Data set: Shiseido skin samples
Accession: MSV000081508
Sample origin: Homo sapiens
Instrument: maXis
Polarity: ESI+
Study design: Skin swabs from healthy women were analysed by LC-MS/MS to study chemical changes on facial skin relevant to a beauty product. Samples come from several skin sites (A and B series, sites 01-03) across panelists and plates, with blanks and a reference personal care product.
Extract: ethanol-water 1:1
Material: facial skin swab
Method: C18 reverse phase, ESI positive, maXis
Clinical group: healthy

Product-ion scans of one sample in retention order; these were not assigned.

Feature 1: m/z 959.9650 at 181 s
Mass | 217.021 | 295.993 | 301.074 | 314.151 | 345.914 | 347.163 | 375.083 | 389.951 | 398.118 | 446.853 | 475.178 | 518.934 | 577.205 | 680.329 | 784.350 | 799.803 | 809.208 | 810.201 | 858.109 | 862.712 | 863.639 | 871.099 | 876.597 | 917.324 | 940.979 | 947.749 | 957.988 | 959.967
I(rel) | 204 | 107 | 105 | 167 | 183 | 148 | 163 | 78 | 43 | 144 | 153 | 136 | 138 | 134 | 105 | 128 | 89 | 161 | 113 | 138 | 161 | 200 | 91 | 128 | 188 | 54 | 171 | 1000

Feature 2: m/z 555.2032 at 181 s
Mass | 133.063 | 167.070 | 181.048 | 181.084 | 182.052 | 187.072 | 205.096 | 252.083 | 261.201 | 267.099 | 283.092 | 303.120 | 305.018 | 327.005 | 343.103 | 344.100 | 367.069 | 367.147 | 371.144 | 397.156 | 407.245 | 435.202 | 442.341 | 453.945 | 461.016 | 475.222 | 481.771 | 527.048
I(rel) | 159 | 233 | 1000 | 819 | 152 | 207 | 187 | 205 | 157 | 222 | 144 | 218 | 211 | 194 | 281 | 240 | 168 | 150 | 290 | 155 | 183 | 177 | 190 | 181 | 150 | 281 | 274 | 203

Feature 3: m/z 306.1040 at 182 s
Mass | 98.984 | 152.076 | 172.136 | 201.007 | 203.071 | 207.049 | 208.003 | 222.052 | 233.117 | 240.081 | 259.979 | 260.912 | 265.066 | 267.084 | 268.914 | 269.915 | 276.080 | 288.100 | 297.094 | 297.161
I(rel) | 305 | 442 | 337 | 426 | 279 | 421 | 316 | 400 | 226 | 400 | 469 | 526 | 426 | 1000 | 242 | 211 | 526 | 316 | 605 | 174

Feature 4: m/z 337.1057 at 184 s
Mass | 120.080 | 151.038 | 177.005 | 224.983 | 226.042 | 226.183 | 234.992 | 254.070 | 257.999 | 272.080 | 279.118 | 294.066 | 301.007 | 305.886 | 315.068 | 317.227 | 318.904 | 319.285 | 322.321 | 328.099 | 335.155 | 335.179 | 337.107
I(rel) | 127 | 109 | 89 | 234 | 167 | 63 | 103 | 94 | 102 | 94 | 111 | 59 | 84 | 95 | 39 | 148 | 72 | 98 | 59 | 76 | 64 | 192 | 1000

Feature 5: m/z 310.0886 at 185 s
Mass | 97.026 | 107.050 | 155.004 | 161.034 | 161.076 | 167.071 | 168.075 | 172.970 | 173.012 | 192.983 | 195.046 | 220.085 | 224.003 | 233.004 | 235.146 | 237.033 | 247.083 | 252.072 | 253.043 | 253.093 | 261.020 | 267.952 | 273.061 | 274.065 | 275.138 | 280.138 | 308.148 | 310.089
I(rel) | 232 | 83 | 88 | 89 | 129 | 155 | 114 | 81 | 87 | 87 | 80 | 80 | 80 | 90 | 90 | 124 | 77 | 114 | 75 | 86 | 92 | 103 | 115 | 74 | 114 | 120 | 90 | 1000

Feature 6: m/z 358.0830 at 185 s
Mass | 97.028 | 133.088 | 167.071 | 167.109 | 175.097 | 189.043 | 205.067 | 227.023 | 227.182 | 233.032 | 238.056 | 239.152 | 250.157 | 261.044 | 295.199 | 305.137 | 310.092 | 311.094 | 312.096 | 319.088 | 320.886 | 321.201 | 328.910 | 331.199 | 340.100 | 343.158 | 351.217 | 356.129
I(rel) | 290 | 189 | 194 | 196 | 183 | 394 | 147 | 206 | 151 | 162 | 162 | 192 | 147 | 164 | 206 | 208 | 1000 | 230 | 170 | 408 | 187 | 183 | 173 | 164 | 242 | 175 | 187 | 168

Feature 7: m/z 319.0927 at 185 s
Mass | 123.044 | 151.086 | 179.020 | 214.995 | 232.972 | 245.136 | 258.023 | 261.053 | 266.952 | 271.052 | 284.195 | 291.105 | 302.071 | 302.203 | 304.034 | 310.090 | 317.207
I(rel) | 504 | 189 | 193 | 220 | 167 | 277 | 284 | 455 | 341 | 360 | 337 | 303 | 227 | 318 | 189 | 1000 | 322

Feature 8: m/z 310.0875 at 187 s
Mass | 181.048 | 190.131 | 245.066 | 251.124 | 277.863 | 282.936 | 288.011 | 289.177 | 295.088 | 297.087 | 299.900 | 300.073 | 303.303 | 308.151 | 308.189
I(rel) | 732 | 672 | 538 | 597 | 635 | 426 | 127 | 426 | 552 | 552 | 552 | 119 | 299 | 1000 | 119

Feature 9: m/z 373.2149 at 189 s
Mass | 109.100 | 133.028 | 133.085 | 175.096 | 195.125 | 200.089 | 211.164 | 221.135 | 222.150 | 225.106 | 261.130 | 291.030 | 293.087 | 311.187 | 312.088 | 315.111 | 325.992 | 335.189 | 336.880 | 341.954 | 345.081 | 348.901 | 349.230 | 353.884 | 354.892 | 356.905 | 370.876 | 371.204
I(rel) | 213 | 147 | 1000 | 72 | 143 | 254 | 215 | 99 | 173 | 191 | 211 | 206 | 160 | 132 | 195 | 59 | 307 | 204 | 107 | 178 | 140 | 219 | 107 | 83 | 103 | 156 | 169 | 140

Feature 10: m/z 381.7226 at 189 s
Mass | 133.086 | 153.088 | 177.112 | 181.049 | 206.918 | 209.112 | 217.099 | 223.093 | 225.120 | 226.110 | 239.086 | 244.055 | 245.045 | 267.229 | 280.075 | 291.089 | 328.204 | 329.862 | 334.200 | 346.895 | 347.236 | 357.227 | 359.687 | 363.088 | 365.144 | 374.806 | 379.185
I(rel) | 790 | 739 | 479 | 907 | 361 | 361 | 92 | 302 | 496 | 630 | 781 | 857 | 487 | 513 | 655 | 899 | 1000 | 663 | 798 | 462 | 638 | 487 | 832 | 697 | 428 | 160 | 513

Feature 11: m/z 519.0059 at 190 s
Mass | 151.072 | 175.152 | 201.170 | 218.106 | 229.923 | 235.086 | 254.086 | 304.012 | 310.205 | 321.922 | 334.238 | 340.043 | 384.268 | 417.081 | 429.246 | 445.295 | 454.934 | 461.009 | 475.825 | 477.148 | 477.999 | 498.487 | 507.494 | 508.017 | 508.153 | 510.001 | 511.520 | 516.511
I(rel) | 129 | 179 | 129 | 125 | 132 | 241 | 168 | 183 | 141 | 138 | 179 | 163 | 194 | 123 | 130 | 141 | 127 | 183 | 152 | 190 | 143 | 427 | 1000 | 199 | 145 | 221 | 190 | 136

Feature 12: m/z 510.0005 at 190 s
Mass | 137.059 | 153.051 | 173.997 | 207.086 | 209.007 | 229.915 | 271.131 | 281.078 | 321.928 | 331.135 | 348.990 | 370.112 | 372.055 | 391.063 | 394.823 | 397.898 | 432.868 | 434.828 | 436.833 | 454.401 | 480.466 | 498.494 | 498.992 | 501.548 | 507.253 | 507.491 | 507.922 | 507.995
I(rel) | 145 | 88 | 156 | 146 | 125 | 101 | 134 | 107 | 113 | 116 | 95 | 262 | 131 | 97 | 119 | 110 | 103 | 103 | 124 | 152 | 127 | 341 | 145 | 101 | 151 | 1000 | 103 | 91

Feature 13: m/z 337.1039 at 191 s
Mass | 211.078 | 224.096 | 241.117 | 263.087 | 265.083 | 268.050 | 270.883 | 284.176 | 290.174 | 300.088 | 303.091 | 305.222 | 317.192 | 327.087 | 335.123 | 335.162 | 335.191 | 335.242 | 337.104
I(rel) | 143 | 182 | 142 | 166 | 89 | 106 | 181 | 184 | 99 | 124 | 90 | 173 | 99 | 127 | 115 | 90 | 312 | 50 | 1000

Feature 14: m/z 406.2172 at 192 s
Mass | 133.085 | 144.078 | 177.119 | 188.110 | 195.068 | 211.069 | 217.043 | 241.933 | 273.028 | 283.170 | 302.202 | 304.104 | 306.880 | 308.135 | 325.123 | 347.157 | 349.041 | 367.094 | 374.224 | 378.037 | 387.132 | 387.202 | 388.845 | 403.710 | 404.173 | 404.202 | 404.706 | 406.216
I(rel) | 40 | 60 | 53 | 42 | 25 | 34 | 37 | 38 | 30 | 27 | 37 | 38 | 46 | 37 | 28 | 60 | 40 | 40 | 36 | 36 | 28 | 29 | 30 | 81 | 56 | 54 | 41 | 1000

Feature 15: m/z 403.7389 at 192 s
Mass | 107.071 | 133.086 | 166.088 | 177.111 | 188.097 | 207.056 | 210.114 | 221.145 | 232.135 | 233.030 | 233.066 | 241.186 | 251.080 | 256.176 | 257.048 | 264.844 | 277.097 | 283.185 | 292.909 | 308.082 | 323.217 | 335.006 | 339.133 | 356.105 | 381.194 | 381.696 | 383.200 | 395.227
I(rel) | 193 | 1000 | 442 | 161 | 389 | 168 | 263 | 168 | 189 | 229 | 289 | 244 | 225 | 193 | 195 | 242 | 268 | 229 | 227 | 164 | 170 | 178 | 223 | 172 | 210 | 195 | 157 | 253

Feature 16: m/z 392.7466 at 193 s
Mass | 89.058 | 133.084 | 136.022 | 144.072 | 161.067 | 166.094 | 167.071 | 175.073 | 177.111 | 193.089 | 248.015 | 265.187 | 277.051 | 287.055 | 288.090 | 293.057 | 294.054 | 299.904 | 311.879 | 331.186 | 333.163 | 348.896 | 349.214 | 363.076 | 380.032 | 390.257 | 391.165 | 391.214
I(rel) | 355 | 1000 | 324 | 217 | 262 | 335 | 231 | 197 | 315 | 327 | 225 | 214 | 310 | 203 | 293 | 192 | 251 | 180 | 338 | 166 | 239 | 194 | 338 | 214 | 344 | 220 | 186 | 527

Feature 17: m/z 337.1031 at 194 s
Mass | 99.974 | 233.000 | 245.063 | 283.085 | 285.025 | 289.074 | 292.900 | 302.194 | 306.067 | 306.098 | 307.142 | 318.900 | 319.090 | 319.360 | 320.855 | 321.205 | 325.189 | 330.920 | 335.188 | 337.108
I(rel) | 173 | 218 | 107 | 172 | 196 | 120 | 138 | 151 | 92 | 105 | 118 | 129 | 90 | 157 | 148 | 120 | 124 | 31 | 716 | 1000

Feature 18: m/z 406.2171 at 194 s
Mass | 135.067 | 135.820 | 139.073 | 152.964 | 169.050 | 181.049 | 257.862 | 299.900 | 306.338 | 308.926 | 310.920 | 315.040 | 315.113 | 316.846 | 322.045 | 352.923 | 357.113 | 359.865 | 370.353 | 374.102 | 376.353 | 378.843 | 388.156 | 388.883 | 390.192 | 390.905 | 392.675 | 404.173
I(rel) | 290 | 392 | 561 | 669 | 561 | 439 | 122 | 540 | 567 | 533 | 608 | 196 | 250 | 480 | 500 | 594 | 533 | 419 | 236 | 716 | 290 | 567 | 432 | 1000 | 426 | 277 | 439 | 763

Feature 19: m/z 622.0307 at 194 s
Mass | 134.104 | 230.929 | 251.088 | 268.989 | 279.185 | 287.956 | 288.927 | 313.047 | 350.882 | 365.808 | 393.969 | 398.866 | 408.358 | 410.843 | 439.420 | 442.904 | 443.138 | 464.968 | 470.841 | 475.996 | 506.080 | 508.827 | 510.916 | 583.303 | 592.556 | 594.205 | 619.311 | 622.033
I(rel) | 70 | 70 | 81 | 74 | 79 | 74 | 120 | 64 | 86 | 66 | 79 | 97 | 70 | 74 | 95 | 63 | 78 | 88 | 76 | 158 | 70 | 74 | 65 | 67 | 74 | 95 | 116 | 1000

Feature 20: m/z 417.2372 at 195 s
Mass | 86.099 | 87.042 | 89.060 | 133.087 | 135.099 | 144.083 | 155.101 | 166.087 | 177.112 | 188.100 | 221.145 | 232.131 | 233.082 | 234.076 | 240.151 | 245.085 | 249.043 | 283.181 | 305.157 | 312.863 | 328.200 | 349.255 | 361.972 | 371.244 | 397.375 | 404.856 | 411.447 | 415.280
I(rel) | 91 | 78 | 1000 | 568 | 87 | 133 | 113 | 158 | 401 | 122 | 65 | 126 | 73 | 180 | 102 | 73 | 102 | 338 | 69 | 87 | 69 | 81 | 67 | 67 | 80 | 71 | 71 | 70

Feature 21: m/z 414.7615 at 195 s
Mass | 89.062 | 102.067 | 133.086 | 157.095 | 177.110 | 177.163 | 178.122 | 181.127 | 195.126 | 210.117 | 219.117 | 221.134 | 223.133 | 233.079 | 234.062 | 235.793 | 239.148 | 256.166 | 261.142 | 261.181 | 266.848 | 314.834 | 327.047 | 353.223 | 362.863 | 363.197 | 371.114 | 386.896
I(rel) | 92 | 82 | 354 | 79 | 246 | 76 | 96 | 66 | 62 | 79 | 93 | 74 | 65 | 1000 | 77 | 65 | 232 | 79 | 90 | 75 | 71 | 92 | 91 | 70 | 62 | 69 | 104 | 62

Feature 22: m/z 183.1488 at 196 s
Mass | 93.035 | 125.961 | 132.973 | 148.979 | 149.971 | 153.053 | 156.140 | 159.967 | 159.997 | 161.087 | 162.011 | 173.968
I(rel) | 373 | 240 | 302 | 320 | 44 | 287 | 1000 | 571 | 263 | 287 | 447 | 388

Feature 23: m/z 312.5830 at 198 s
Mass | 108.044 | 111.084 | 168.044 | 181.051 | 182.052 | 184.086 | 197.008 | 218.089 | 220.130 | 227.054 | 228.999 | 263.062 | 267.046 | 271.107 | 272.890 | 275.191 | 276.906 | 279.143 | 285.060 | 293.078 | 295.051 | 295.151 | 296.918 | 300.037 | 305.132 | 310.033 | 311.023 | 311.073
I(rel) | 138 | 278 | 121 | 1000 | 166 | 261 | 123 | 106 | 130 | 142 | 136 | 134 | 100 | 198 | 142 | 170 | 161 | 198 | 146 | 163 | 155 | 221 | 127 | 187 | 212 | 138 | 202 | 159

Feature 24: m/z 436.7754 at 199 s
Mass | 89.060 | 107.067 | 108.044 | 133.087 | 158.088 | 177.111 | 196.120 | 210.114 | 210.179 | 219.135 | 221.126 | 221.147 | 232.131 | 237.978 | 243.156 | 252.934 | 254.093 | 305.020 | 323.160 | 331.177 | 367.331 | 372.864 | 385.115 | 405.858 | 418.124 | 434.656 | 435.162 | 435.197
I(rel) | 1000 | 414 | 473 | 695 | 295 | 573 | 304 | 427 | 268 | 391 | 418 | 418 | 459 | 332 | 423 | 291 | 446 | 418 | 545 | 314 | 427 | 350 | 336 | 455 | 323 | 336 | 423 | 364

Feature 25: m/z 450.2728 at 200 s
Mass | 87.048 | 89.059 | 90.063 | 118.091 | 133.086 | 155.099 | 157.084 | 175.096 | 177.114 | 178.120 | 186.136 | 195.098 | 205.090 | 221.136 | 231.095 | 243.166 | 245.004 | 265.168 | 266.080 | 267.174 | 283.178 | 298.042 | 327.205 | 344.039 | 362.026 | 397.267 | 433.210 | 446.829
I(rel) | 82 | 908 | 91 | 56 | 1000 | 169 | 68 | 67 | 642 | 79 | 58 | 60 | 72 | 126 | 60 | 58 | 73 | 92 | 65 | 58 | 150 | 59 | 84 | 72 | 67 | 58 | 66 | 62

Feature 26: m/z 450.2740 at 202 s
Mass | 89.060 | 99.032 | 102.068 | 117.090 | 133.086 | 177.113 | 193.102 | 196.134 | 212.987 | 233.896 | 265.163 | 296.081 | 314.878 | 317.204 | 331.797 | 331.941 | 350.878 | 353.137 | 353.217 | 378.984 | 405.240 | 409.111 | 416.249 | 419.160 | 421.991 | 433.159 | 434.982 | 438.942
I(rel) | 176 | 90 | 116 | 113 | 1000 | 549 | 91 | 92 | 92 | 116 | 226 | 98 | 98 | 97 | 102 | 83 | 106 | 108 | 98 | 81 | 102 | 114 | 124 | 82 | 108 | 101 | 89 | 92

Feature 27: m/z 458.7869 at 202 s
Mass | 89.060 | 90.065 | 102.066 | 117.090 | 133.084 | 166.091 | 177.116 | 188.103 | 202.060 | 210.120 | 221.138 | 239.151 | 262.046 | 265.162 | 266.842 | 277.105 | 287.146 | 319.199 | 352.882 | 359.868 | 367.064 | 371.227 | 376.370 | 429.856 | 450.780 | 457.152 | 457.199 | 457.232
I(rel) | 297 | 109 | 277 | 163 | 1000 | 286 | 200 | 408 | 151 | 323 | 188 | 115 | 119 | 140 | 102 | 115 | 127 | 147 | 109 | 114 | 102 | 133 | 120 | 122 | 146 | 115 | 123 | 108

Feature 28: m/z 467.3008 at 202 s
Mass | 87.058 | 133.087 | 144.072 | 184.989 | 202.106 | 219.125 | 223.073 | 299.187 | 299.939 | 301.949 | 315.171 | 331.179 | 353.036 | 355.322 | 357.819 | 361.152 | 404.686 | 409.333 | 413.845 | 415.716 | 418.864 | 422.105 | 424.401 | 428.859 | 441.154 | 450.783 | 459.364 | 461.255
I(rel) | 525 | 621 | 535 | 429 | 414 | 515 | 565 | 545 | 535 | 455 | 510 | 475 | 490 | 525 | 459 | 434 | 621 | 449 | 475 | 444 | 535 | 459 | 424 | 626 | 485 | 429 | 535 | 1000

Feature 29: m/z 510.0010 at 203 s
Mass | 97.065 | 143.106 | 266.881 | 290.097 | 298.113 | 340.132 | 342.929 | 364.857 | 395.480 | 397.163 | 400.138 | 402.733 | 408.994 | 411.931 | 415.204 | 419.850 | 421.142 | 428.862 | 465.012 | 476.372 | 485.297 | 497.847 | 498.497 | 498.986 | 499.590 | 507.305 | 507.504 | 508.499
I(rel) | 333 | 228 | 336 | 225 | 325 | 275 | 217 | 242 | 247 | 214 | 283 | 355 | 294 | 253 | 200 | 244 | 214 | 206 | 222 | 222 | 203 | 233 | 283 | 225 | 264 | 289 | 1000 | 306

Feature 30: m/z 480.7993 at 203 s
Mass | 87.049 | 89.060 | 90.065 | 124.079 | 133.086 | 134.092 | 166.092 | 177.113 | 181.051 | 199.127 | 210.115 | 219.107 | 221.145 | 239.156 | 243.149 | 265.166 | 283.174 | 298.177 | 330.088 | 349.177 | 371.226 | 397.304 | 415.253 | 423.192 | 433.826 | 439.755 | 441.272 | 453.144
I(rel) | 54 | 726 | 63 | 68 | 1000 | 77 | 71 | 676 | 76 | 128 | 111 | 58 | 66 | 64 | 106 | 144 | 183 | 62 | 95 | 83 | 85 | 67 | 56 | 61 | 56 | 55 | 101 | 54
